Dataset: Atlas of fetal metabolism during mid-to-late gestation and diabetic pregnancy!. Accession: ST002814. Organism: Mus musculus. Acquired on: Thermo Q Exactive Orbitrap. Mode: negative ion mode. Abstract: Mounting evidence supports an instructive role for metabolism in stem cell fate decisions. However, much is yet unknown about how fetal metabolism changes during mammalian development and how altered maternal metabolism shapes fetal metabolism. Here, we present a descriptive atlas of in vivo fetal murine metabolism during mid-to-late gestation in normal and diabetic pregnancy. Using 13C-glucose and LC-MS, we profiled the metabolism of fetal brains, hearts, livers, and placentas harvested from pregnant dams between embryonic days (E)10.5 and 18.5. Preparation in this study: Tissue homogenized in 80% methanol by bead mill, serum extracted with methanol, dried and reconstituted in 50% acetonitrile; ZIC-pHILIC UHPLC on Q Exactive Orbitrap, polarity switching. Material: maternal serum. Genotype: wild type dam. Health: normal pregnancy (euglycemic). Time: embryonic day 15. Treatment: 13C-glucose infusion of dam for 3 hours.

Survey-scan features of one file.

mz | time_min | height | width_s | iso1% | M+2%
526.825 | 16.36 | 2.3e5 | 23 | - | -
359.890 | 16.36 | 2.3e5 | 20 | - | -
270.941 | 16.36 | 2.3e5 | 20 | - | -
190.954 | 16.36 | 2.3e5 | 23 | - | -
303.908 | 16.36 | 2.0e5 | 16 | - | -
590.812 | 16.36 | 1.7e5 | 16 | - | -
383.887 | 16.36 | 1.5e5 | 16 | - | -
389.875 | 16.36 | 1.5e5 | 16 | - | -
399.882 | 16.36 | 1.5e5 | 16 | - | -
372.892 | 16.36 | 1.5e5 | 23 | - | -
449.859 | 16.36 | 1.4e5 | 16 | - | -
462.866 | 16.36 | 1.4e5 | 20 | - | -
99.041 | 16.36 | 1.4e5 | 29 | - | -
362.890 | 16.36 | 1.3e5 | 16 | - | -
143.031 | 16.36 | 1.3e5 | 32 | - | -
205.006 | 16.36 | 1.3e5 | 20 | - | -
401.078 | 16.36 | 1.3e5 | 13 | - | -
168.971 | 16.36 | 1.1e5 | 23 | - | -
84.989 | 16.36 | 1.1e5 | 26 | - | -
601.803 | 16.36 | 1.1e5 | 30 | - | -
165.013 | 16.36 | 1.0e5 | 23 | - | -
180.959 | 16.36 | 1.0e5 | 20 | - | -
321.913 | 16.36 | 9.0e4 | 13 | - | -
99.005 | 16.36 | 7.2e4 | 23 | - | -
158.987 | 16.36 | 7.2e4 | 20 | - | -
73.726 | 16.36 | 6.7e4 | 16 | - | -
228.966 | 16.41 | 4.6e5 | 23 | - | -
122.962 | 16.41 | 4.5e5 | 26 | - | -
122.971 | 16.41 | 4.2e5 | 29 | - | -
122.931 | 16.41 | 3.9e5 | 23 | - | -
183.982 | 16.41 | 3.6e5 | 23 | - | -
122.970 | 16.41 | 3.6e5 | 26 | - | -
188.945 | 16.41 | 3.3e5 | 23 | - | -
147.961 | 16.41 | 3.2e5 | 29 | - | -
188.871 | 16.41 | 2.8e5 | 26 | - | -
122.985 | 16.41 | 2.7e5 | 16 | - | -
166.932 | 16.41 | 2.7e5 | 29 | - | -
294.846 | 16.41 | 2.5e5 | 23 | - | -
567.799 | 16.41 | 2.4e5 | 13 | - | -
188.974 | 16.41 | 2.3e5 | 16 | - | -
164.977 | 16.41 | 2.2e5 | 23 | - | -
162.934 | 16.41 | 2.0e5 | 20 | - | -
150.961 | 16.41 | 2.0e5 | 20 | - | -
122.972 | 16.41 | 1.9e5 | 26 | - | -
294.916 | 16.41 | 1.9e5 | 16 | - | -
188.949 | 16.41 | 1.9e5 | 23 | - | -
184.938 | 16.41 | 1.8e5 | 29 | - | -
140.958 | 16.41 | 1.8e5 | 26 | - | -
334.824 | 16.41 | 1.8e5 | 13 | - | -
250.939 | 16.41 | 1.8e5 | 23 | - | -
310.934 | 16.41 | 1.7e5 | 23 | - | -
673.763 | 16.41 | 1.7e5 | 13 | - | -
461.835 | 16.41 | 1.6e5 | 13 | - | -
166.900 | 16.41 | 1.4e5 | 26 | - | -
183.024 | 16.41 | 1.4e5 | 26 | - | -
400.774 | 16.41 | 1.3e5 | 13 | - | -
140.971 | 16.41 | 1.2e5 | 29 | - | -
296.918 | 16.41 | 1.2e5 | 20 | - | -
184.975 | 16.41 | 1.1e5 | 20 | - | -
140.933 | 16.41 | 1.0e5 | 39 | - | -
182.934 | 16.41 | 1.0e5 | 20 | - | -
166.986 | 16.41 | 8.3e4 | 10 | - | -
115.000 | 16.41 | 7.8e4 | 23 | - | -
334.921 | 16.41 | 6.9e4 | 16 | - | -
166.927 | 16.41 | 6.7e4 | 16 | - | -
139.992 | 16.41 | 5.9e4 | 13 | - | -
734.732 | 16.47 | 4.6e5 | 13 | - | -
302.889 | 16.47 | 4.1e5 | 13 | - | -
228.837 | 16.47 | 3.9e5 | 23 | - | -
946.659 | 16.47 | 2.6e5 | 16 | - | -
124.000 | 16.47 | 2.2e5 | 32 | - | -
166.898 | 16.47 | 2.2e5 | 23 | - | -
458.830 | 16.47 | 1.8e5 | 13 | - | -
140.931 | 16.47 | 1.8e5 | 23 | - | -
356.373 | 16.47 | 1.8e5 | 13 | - | -
184.899 | 16.47 | 1.6e5 | 26 | - | -
81.989 | 16.47 | 1.5e5 | 36 | - | -
206.868 | 16.47 | 1.4e5 | 26 | - | -
332.900 | 16.47 | 1.2e5 | 23 | - | -
182.899 | 16.47 | 1.2e5 | 42 | - | -
668.760 | 16.47 | 1.2e5 | 13 | - | -
143.990 | 16.47 | 8.7e4 | 20 | - | -
144.927 | 16.47 | 8.5e4 | 23 | - | -
100.977 | 16.47 | 7.6e4 | 32 | - | -
456.857 | 16.52 | 4.1e5 | 13 | - | -
359.869 | 16.52 | 3.5e5 | 16 | - | -
856.670 | 16.52 | 3.4e5 | 10 | - | -
122.983 | 16.52 | 2.5e5 | 23 | - | -
204.988 | 16.52 | 2.5e5 | 13 | - | -
182.987 | 16.52 | 2.3e5 | 43 | - | -
269.900 | 16.52 | 1.8e5 | 13 | - | -
122.947 | 16.52 | 1.5e5 | 39 | - | -
309.892 | 16.52 | 1.3e5 | 13 | - | -
100.970 | 16.52 | 1.1e5 | 42 | - | -
182.896 | 16.52 | 9.8e4 | 43 | - | -
146.985 | 16.52 | 9.1e4 | 62 | - | -
253.905 | 16.57 | 4.4e5 | 19 | - | -
660.716 | 16.57 | 4.2e5 | 13 | - | -
594.744 | 16.57 | 4.1e5 | 16 | - | -
472.831 | 16.57 | 3.8e5 | 19 | - | -
375.843 | 16.57 | 2.2e5 | 16 | - | -
494.814 | 16.57 | 1.4e5 | 13 | - | -
100.980 | 16.57 | 1.4e5 | 42 | - | -
203.928 | 16.57 | 1.2e5 | 26 | - | -
350.893 | 16.57 | 1.1e5 | 16 | - | -
138.957 | 16.62 | 4.1e5 | 26 | - | -
440.801 | 16.62 | 3.3e5 | 13 | - | -
204.922 | 16.62 | 3.1e5 | 23 | - | -
309.871 | 16.62 | 3.1e5 | 16 | - | -
379.832 | 16.62 | 3.0e5 | 13 | - | -
610.718 | 16.62 | 2.7e5 | 13 | - | -
138.896 | 16.62 | 2.7e5 | 29 | - | -
204.834 | 16.62 | 2.7e5 | 16 | - | -
510.787 | 16.62 | 2.6e5 | 13 | - | -
676.689 | 16.62 | 2.4e5 | 13 | - | -
692.664 | 16.62 | 2.4e5 | 13 | - | -
490.778 | 16.62 | 2.2e5 | 13 | - | -
572.724 | 16.62 | 2.2e5 | 16 | - | -
182.955 | 16.62 | 2.1e5 | 23 | - | -
654.708 | 16.62 | 2.1e5 | 13 | - | -
534.768 | 16.62 | 2.0e5 | 19 | - | -
163.935 | 16.62 | 1.8e5 | 29 | - | -
390.848 | 16.62 | 1.8e5 | 19 | - | -
632.726 | 16.62 | 1.7e5 | 16 | - | -
182.903 | 16.62 | 1.6e5 | 39 | - | -
182.864 | 16.62 | 1.4e5 | 19 | - | -
182.921 | 16.62 | 1.2e5 | 23 | - | -
199.956 | 16.62 | 8.8e4 | 42 | - | -
224.921 | 16.62 | 8.5e4 | 29 | - | -
163.954 | 16.62 | 7.3e4 | 16 | - | -
203.907 | 16.68 | 3.8e5 | 26 | - | -
204.943 | 16.68 | 3.6e5 | 29 | - | -
366.868 | 16.68 | 3.3e5 | 29 | - | -
550.741 | 16.68 | 2.6e5 | 16 | - | -
428.804 | 16.68 | 2.6e5 | 16 | - | -
588.698 | 16.68 | 2.3e5 | 20 | - | -
648.699 | 16.68 | 2.1e5 | 16 | - | -
181.946 | 16.68 | 2.0e5 | 29 | - | -
220.798 | 16.68 | 2.0e5 | 29 | - | -
670.682 | 16.68 | 2.0e5 | 19 | - | -
100.988 | 16.68 | 2.0e5 | 32 | - | -
220.877 | 16.68 | 1.9e5 | 26 | - | -
325.845 | 16.68 | 1.9e5 | 23 | - | -
626.691 | 16.68 | 1.8e5 | 16 | - | -
391.817 | 16.68 | 1.6e5 | 19 | - | -
588.762 | 16.68 | 1.4e5 | 16 | - | -
814.601 | 16.68 | 1.3e5 | 19 | - | -
456.775 | 16.68 | 1.3e5 | 16 | - | -
490.804 | 16.68 | 1.1e5 | 19 | - | -
528.760 | 16.68 | 1.0e5 | 20 | - | -
189.931 | 16.68 | 9.2e4 | 16 | - | -
346.820 | 16.68 | 8.6e4 | 26 | - | -
650.698 | 16.68 | 8.1e4 | 20 | - | -
112.959 | 16.68 | 8.1e4 | 432 | - | -
770.638 | 16.68 | 6.5e4 | 16 | - | -
628.690 | 16.68 | 6.5e4 | 13 | - | -
402.786 | 16.68 | 5.0e4 | 20 | - | -
360.835 | 16.73 | 4.5e5 | 26 | - | -
602.673 | 16.73 | 4.1e5 | 20 | - | -
526.762 | 16.73 | 3.5e5 | 19 | - | -
138.983 | 16.73 | 3.4e5 | 16 | - | -
116.962 | 16.73 | 3.4e5 | 36 | - | -
520.727 | 16.73 | 3.3e5 | 23 | - | -
138.923 | 16.73 | 3.1e5 | 13 | - | -
566.715 | 16.73 | 2.9e5 | 20 | - | -
158.949 | 16.73 | 2.8e5 | 39 | - | -
100.974 | 16.73 | 2.6e5 | 32 | - | -
626.717 | 16.73 | 2.3e5 | 23 | - | -
194.906 | 16.73 | 2.3e5 | 26 | - | -
204.991 | 16.73 | 2.2e5 | 29 | - | -
604.736 | 16.73 | 2.2e5 | 23 | - | -
708.637 | 16.73 | 2.1e5 | 16 | - | -
506.777 | 16.73 | 2.0e5 | 26 | - | -
686.655 | 16.73 | 2.0e5 | 16 | - | -
506.752 | 16.73 | 1.8e5 | 16 | - | -
604.671 | 16.73 | 1.8e5 | 16 | - | -
224.882 | 16.73 | 1.8e5 | 32 | - | -
384.840 | 16.73 | 1.7e5 | 26 | - | -
72.962 | 16.73 | 1.7e5 | 33 | - | -
182.936 | 16.73 | 1.6e5 | 84 | - | -
116.964 | 16.73 | 1.6e5 | 30 | - | -
159.964 | 16.73 | 1.6e5 | 33 | - | -
702.630 | 16.73 | 1.5e5 | 20 | - | -
160.941 | 16.73 | 1.4e5 | 16 | - | -
724.611 | 16.73 | 1.4e5 | 16 | - | -
216.930 | 16.73 | 1.3e5 | 53 | - | -
522.726 | 16.73 | 1.3e5 | 16 | - | -
362.833 | 16.73 | 1.3e5 | 16 | - | -
180.951 | 16.73 | 1.2e5 | 42 | - | -
198.875 | 16.73 | 1.2e5 | 23 | - | -
642.665 | 16.73 | 1.1e5 | 13 | - | -
236.822 | 16.73 | 1.1e5 | 26 | - | -
264.875 | 16.73 | 1.0e5 | 23 | - | -
846.548 | 16.73 | 1.0e5 | 20 | - | -
285.874 | 16.73 | 1.0e5 | 19 | - | -
138.918 | 16.73 | 1.0e5 | 33 | - | -
260.990 | 16.73 | 9.6e4 | 23 | - | -
324.838 | 16.73 | 9.3e4 | 23 | - | -
407.791 | 16.73 | 9.0e4 | 23 | - | -
492.758 | 16.73 | 8.6e4 | 16 | - | -
